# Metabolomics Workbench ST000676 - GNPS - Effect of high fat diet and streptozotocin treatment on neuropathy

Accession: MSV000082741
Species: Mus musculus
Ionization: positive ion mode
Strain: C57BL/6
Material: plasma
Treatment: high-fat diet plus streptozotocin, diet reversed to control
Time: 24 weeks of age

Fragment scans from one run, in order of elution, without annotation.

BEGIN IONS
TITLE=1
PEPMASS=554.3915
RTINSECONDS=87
184.0722 36
413.2649 4
478.3360 3
496.3412 100
537.4199 3
542.3223 3
554.3936 24
END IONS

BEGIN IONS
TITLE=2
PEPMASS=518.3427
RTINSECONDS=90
104.1074 8
146.9813 12
313.2746 20
459.2494 100
END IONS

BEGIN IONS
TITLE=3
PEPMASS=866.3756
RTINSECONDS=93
371.3634 2
496.3396 4
518.3152 12
518.3505 2
521.1210 2
521.1474 2
534.2869 3
594.1653 4
638.1582 58
656.1698 5
866.3703 100
END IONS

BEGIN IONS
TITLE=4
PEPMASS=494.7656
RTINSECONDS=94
104.1105 19
117.0079 18
147.0206 13
165.0313 11
168.0009 8
183.0455 21
184.0671 14
184.0781 11
229.0019 81
435.1656 100
436.1478 13
436.1680 37
477.2157 82
478.2189 53
END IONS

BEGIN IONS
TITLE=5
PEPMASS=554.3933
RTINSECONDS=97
104.1076 3
184.0730 12
478.3303 8
496.3405 100
554.3951 15
END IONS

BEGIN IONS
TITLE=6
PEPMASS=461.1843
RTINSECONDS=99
119.0836 3
147.1172 3
223.0507 6
244.9971 5
271.2009 4
279.1100 4
321.0296 8
349.0643 3
377.0903 14
401.1381 2
405.1294 12
405.1807 2
433.1564 39
461.1863 100
END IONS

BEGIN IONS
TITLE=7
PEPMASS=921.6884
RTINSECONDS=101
426.3587 28
496.3419 2
518.3201 4
519.3294 2
544.3311 1
861.5953 1
921.6887 100
END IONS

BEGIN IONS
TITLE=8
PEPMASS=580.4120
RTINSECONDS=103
184.0726 12
301.1411 5
302.1448 5
504.3443 6
522.3558 100
END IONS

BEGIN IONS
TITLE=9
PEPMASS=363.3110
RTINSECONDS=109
57.0707 3
59.0650 5
89.0589 18
133.0854 19
177.1068 9
195.1213 100
281.1777 57
303.1682 4
310.2508 16
322.2098 16
322.2595 5
328.2692 9
345.3127 8
346.2549 3
END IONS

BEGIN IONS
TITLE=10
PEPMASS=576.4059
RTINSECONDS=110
104.1075 3
184.0713 14
502.3233 7
520.3406 75
576.4061 100
END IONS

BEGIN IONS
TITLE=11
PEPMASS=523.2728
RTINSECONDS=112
59.0628 9
86.0969 4
104.1071 21
105.1108 5
124.9995 4
184.0726 100
185.0753 26
340.2912 6
505.3470 63
521.6892 6
END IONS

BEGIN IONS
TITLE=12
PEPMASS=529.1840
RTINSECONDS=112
470.2966 3
473.1252 75
488.2050 24
529.1873 100
END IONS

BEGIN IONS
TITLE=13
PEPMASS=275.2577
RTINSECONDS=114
105.0309 21
113.9565 16
132.0676 23
154.9828 13
162.0971 19
163.1088 100
174.1320 13
216.0912 30
219.1661 11
219.1783 53
219.1906 23
256.9656 53
258.0840 25
258.1310 25
END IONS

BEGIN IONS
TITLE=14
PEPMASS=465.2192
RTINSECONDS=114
119.0865 8
131.0859 4
167.0595 4
197.0724 10
220.1241 30
223.1476 10
225.0688 4
235.1484 100
237.1646 29
281.1083 10
299.1182 6
313.1347 11
331.1456 60
465.2198 43
END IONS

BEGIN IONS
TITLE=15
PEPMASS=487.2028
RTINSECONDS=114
119.0865 1
209.0753 1
219.0558 11
275.1445 1
301.1394 1
353.1287 8
429.2272 2
470.2533 1
487.2005 100
END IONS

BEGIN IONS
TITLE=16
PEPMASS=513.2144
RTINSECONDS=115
457.1512 100
513.2140 42
END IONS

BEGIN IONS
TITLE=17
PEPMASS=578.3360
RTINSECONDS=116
88.1128 21
184.0734 1
229.0011 2
279.1580 1
282.2766 1
393.0997 1
435.1679 10
449.1527 2
457.2067 2
491.2361 3
520.3402 4
522.3475 2
561.2905 3
578.3357 100
END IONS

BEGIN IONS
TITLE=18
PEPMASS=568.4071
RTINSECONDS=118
184.0731 11
492.3442 8
510.3556 100
568.4101 16
END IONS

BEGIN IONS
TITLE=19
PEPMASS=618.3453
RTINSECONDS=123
88.1129 100
119.0850 3
531.2750 13
533.3438 3
559.1667 4
END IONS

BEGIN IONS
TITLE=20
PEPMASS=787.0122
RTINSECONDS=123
104.1064 3
473.2577 13
510.3558 17
511.3583 8
532.3354 100
533.3448 11
787.0217 16
END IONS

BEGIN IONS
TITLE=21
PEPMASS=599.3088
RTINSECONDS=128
69.0466 5
111.0922 2
119.0854 8
133.0665 2
219.1744 12
263.1259 4
307.1160 2
397.2039 5
411.1798 2
470.2268 6
526.2910 3
531.2742 47
599.3081 100
END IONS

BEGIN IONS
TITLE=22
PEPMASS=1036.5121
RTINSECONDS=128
119.0858 3
397.2004 6
531.2745 100
548.3008 49
1036.5111 44
END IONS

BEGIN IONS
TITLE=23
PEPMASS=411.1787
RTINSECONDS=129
105.0735 3
111.0454 3
133.0659 50
133.0864 6
135.0790 3
223.0977 2
243.1077 5
296.1836 15
304.6953 15
305.1971 2
310.1670 6
370.1953 4
393.1712 4
411.1815 100
END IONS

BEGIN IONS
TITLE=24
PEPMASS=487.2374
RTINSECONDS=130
149.0358 1
151.0524 4
197.0127 1
217.0975 11
235.1094 25
281.0688 23
431.1775 2
469.2341 1
485.6823 1
487.2390 100
END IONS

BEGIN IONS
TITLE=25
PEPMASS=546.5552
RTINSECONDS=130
59.0629 5
146.9824 18
184.0728 4
341.3063 27
417.1573 5
487.2800 100
488.2448 6
529.2463 14
END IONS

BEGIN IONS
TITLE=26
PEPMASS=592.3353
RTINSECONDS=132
59.0621 6
295.1929 20
313.2065 1
531.2762 2
533.2637 1
551.1483 1
551.2287 5
551.4313 33
557.4483 2
569.4331 1
574.4219 2
575.4595 2
592.3393 100
END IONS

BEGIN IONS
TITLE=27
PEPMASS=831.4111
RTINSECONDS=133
553.2559 100
END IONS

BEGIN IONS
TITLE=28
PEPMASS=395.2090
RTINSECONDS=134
89.0603 15
90.0628 4
133.0859 18
134.0894 6
151.0962 4
177.1101 5
195.1217 82
196.1251 51
295.1935 14
313.1656 7
354.2382 10
377.1978 5
377.3252 6
378.3282 100
END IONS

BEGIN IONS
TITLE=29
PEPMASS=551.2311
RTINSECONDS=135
119.0866 7
120.0888 4
133.0642 2
135.0782 2
238.1671 2
295.1947 48
313.2048 3
417.1577 5
439.1404 5
510.2228 2
533.2178 9
533.2426 3
534.2836 48
551.2302 100
END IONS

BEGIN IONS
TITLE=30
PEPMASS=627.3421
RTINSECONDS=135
97.0757 16
133.0633 7
134.0679 4
301.1413 4
301.2075 4
371.2468 5
545.3284 4
553.2582 4
567.2676 5
569.2133 5
569.2360 14
569.3588 4
610.2417 63
627.3430 100
END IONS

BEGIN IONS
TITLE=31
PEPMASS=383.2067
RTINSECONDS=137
83.0494 22
119.0845 35
147.0781 10
147.1151 23
159.0188 14
195.0436 11
211.0545 24
215.0847 8
267.1173 9
283.1484 9
301.1397 51
301.2107 100
323.1742 16
327.1400 22
END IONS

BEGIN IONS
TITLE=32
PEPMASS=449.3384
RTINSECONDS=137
59.0627 42
117.1016 2
355.2807 16
391.3717 3
408.2427 1
431.3498 1
449.3411 100
END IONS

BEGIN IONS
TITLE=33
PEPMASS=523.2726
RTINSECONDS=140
59.0627 11
104.1077 1
184.0728 6
185.0774 2
235.1465 2
331.1451 3
413.2633 1
463.1929 1
463.2967 1
505.3471 2
506.3483 1
506.3700 1
521.6155 1
523.2723 100
END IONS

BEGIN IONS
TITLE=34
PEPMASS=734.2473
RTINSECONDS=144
546.3593 13
616.1791 100
674.2293 25
676.4526 7
734.2556 17
END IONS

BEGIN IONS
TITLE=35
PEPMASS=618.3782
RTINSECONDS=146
88.1127 14
321.2095 2
336.1852 6
455.3372 2
477.2998 1
492.3496 4
531.2761 2
546.3452 2
547.3508 1
558.1678 2
559.1675 10
577.4361 1
601.3215 1
618.3790 100
END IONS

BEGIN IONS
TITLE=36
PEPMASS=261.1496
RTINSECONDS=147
59.0601 5
98.9760 66
99.9804 64
140.0003 13
140.9986 17
142.0845 34
158.9896 81
160.0303 9
201.0230 20
201.0680 10
244.1323 100
END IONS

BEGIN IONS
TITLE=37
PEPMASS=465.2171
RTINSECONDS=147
131.0882 5
197.0729 5
220.1238 30
222.1366 5
223.1519 17
225.0705 10
235.1495 100
237.1644 21
281.1028 6
301.1427 6
313.1487 5
331.1477 75
361.2044 16
405.2108 5
END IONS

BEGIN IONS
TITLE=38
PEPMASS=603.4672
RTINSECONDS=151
321.2095 100
603.4633 79
END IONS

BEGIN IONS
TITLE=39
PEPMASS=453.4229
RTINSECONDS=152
89.0606 17
90.0641 4
133.0853 26
134.0893 11
177.1130 8
178.1146 3
195.1238 4
239.1495 100
240.1521 77
436.3717 78
END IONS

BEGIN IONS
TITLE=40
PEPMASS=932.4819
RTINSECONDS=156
581.2419 10
637.3065 100
654.3331 52
932.4822 16
END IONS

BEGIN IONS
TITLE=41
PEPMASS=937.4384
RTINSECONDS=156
301.1412 40
583.3831 3
637.3044 6
638.3150 3
659.2881 98
937.4404 100
END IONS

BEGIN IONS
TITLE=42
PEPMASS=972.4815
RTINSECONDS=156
581.2444 15
637.3050 100
638.3112 17
654.3317 46
655.3347 5
972.4814 35
END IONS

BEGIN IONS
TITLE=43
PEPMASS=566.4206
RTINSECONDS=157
184.0725 16
492.3514 6
510.3507 100
566.4183 86
END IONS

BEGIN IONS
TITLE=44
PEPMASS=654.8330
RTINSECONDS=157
337.0245 7
393.0872 7
469.1183 4
525.1813 20
526.1851 5
581.2435 63
582.2482 24
637.3056 100
638.3107 79
END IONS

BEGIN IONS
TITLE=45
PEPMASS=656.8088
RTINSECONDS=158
525.1817 5
526.1863 4
527.1835 9
581.2422 25
582.2468 10
583.2491 39
584.2535 6
637.3063 72
638.3125 6
639.3128 100
640.3135 24
654.3319 13
656.8105 27
END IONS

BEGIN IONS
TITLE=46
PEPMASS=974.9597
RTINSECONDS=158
581.2430 11
637.3068 100
638.3106 18
639.3093 8
640.3177 4
654.3317 25
655.3364 5
659.2891 67
660.2920 9
966.4457 5
974.9620 79
END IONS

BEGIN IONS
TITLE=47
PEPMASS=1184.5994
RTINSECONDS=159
397.2016 6
411.1797 3
531.2747 100
548.3019 16
637.3054 7
654.3297 3
1184.6017 47
END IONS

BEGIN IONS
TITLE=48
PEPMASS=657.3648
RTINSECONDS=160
527.1870 3
528.1864 5
581.2434 8
582.2474 7
583.2493 10
584.2523 27
637.3062 24
638.3080 21
639.3087 6
640.3151 100
654.3322 4
655.3350 4
END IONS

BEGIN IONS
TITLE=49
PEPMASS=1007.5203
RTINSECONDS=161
369.2957 27
370.2990 26
371.3049 13
581.2395 7
617.1796 9
637.3046 100
638.3092 14
654.3316 32
655.3413 5
659.2885 7
724.4109 91
725.4063 7
947.5059 26
1007.5219 55
END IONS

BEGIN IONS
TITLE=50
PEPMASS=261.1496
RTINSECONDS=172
59.0631 18
98.9751 100
98.9822 30
100.0409 20
140.0038 18
144.9294 18
158.9952 13
159.1142 26
159.9941 23
160.0012 29
163.1419 13
177.0656 20
202.1108 29
244.2312 16
END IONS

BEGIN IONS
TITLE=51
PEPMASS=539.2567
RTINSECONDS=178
107.0511 2
131.0526 2
131.0855 2
141.0683 2
144.0592 2
159.0807 23
175.0143 7
231.0788 5
253.1237 2
261.1108 3
483.1973 9
521.3604 2
522.4180 2
539.2548 100
END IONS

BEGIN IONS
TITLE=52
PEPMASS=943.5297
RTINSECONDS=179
413.2654 15
553.2560 100
943.5305 46
END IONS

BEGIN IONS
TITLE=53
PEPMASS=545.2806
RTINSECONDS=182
183.0406 13
229.0017 30
379.1076 9
435.1691 100
545.2784 48
END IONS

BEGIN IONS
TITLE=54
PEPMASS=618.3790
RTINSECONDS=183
88.0773 1
88.1123 27
119.0865 2
397.1969 1
435.1682 3
455.3463 1
531.2778 6
545.1616 1
559.1661 3
618.3717 100
END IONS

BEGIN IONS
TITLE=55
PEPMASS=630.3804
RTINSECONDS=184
100.1123 11
119.0844 6
220.1726 2
221.1841 2
263.1262 2
397.2015 3
411.1767 4
527.2257 2
531.2746 36
586.2916 4
595.4273 2
613.3276 3
613.3477 3
630.3789 100
END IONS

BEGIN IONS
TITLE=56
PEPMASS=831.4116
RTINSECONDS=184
301.1424 14
553.2545 100
814.3624 9
831.4094 34
END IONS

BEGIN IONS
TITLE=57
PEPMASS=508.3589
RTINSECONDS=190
59.0633 8
118.0853 5
182.0925 2
198.1241 5
200.1139 4
207.1708 3
215.1316 27
228.9900 3
237.1609 19
368.2825 5
407.3111 3
414.2727 19
435.1612 8
508.3524 100
END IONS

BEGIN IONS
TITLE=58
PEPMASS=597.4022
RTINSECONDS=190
219.1736 100
580.3716 10
597.4002 44
END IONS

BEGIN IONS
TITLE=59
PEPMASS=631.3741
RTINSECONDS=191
59.0622 5
286.9816 2
351.1793 4
377.0941 2
518.0231 2
571.2440 2
571.2929 4
613.4758 2
613.5386 3
614.1534 2
614.1749 2
614.2030 2
614.3517 2
631.3693 100
END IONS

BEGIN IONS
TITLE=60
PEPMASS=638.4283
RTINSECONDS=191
59.0624 13
470.1221 1
526.1940 1
553.2545 1
582.2397 4
620.2909 1
621.3177 4
621.3893 1
638.4266 100
END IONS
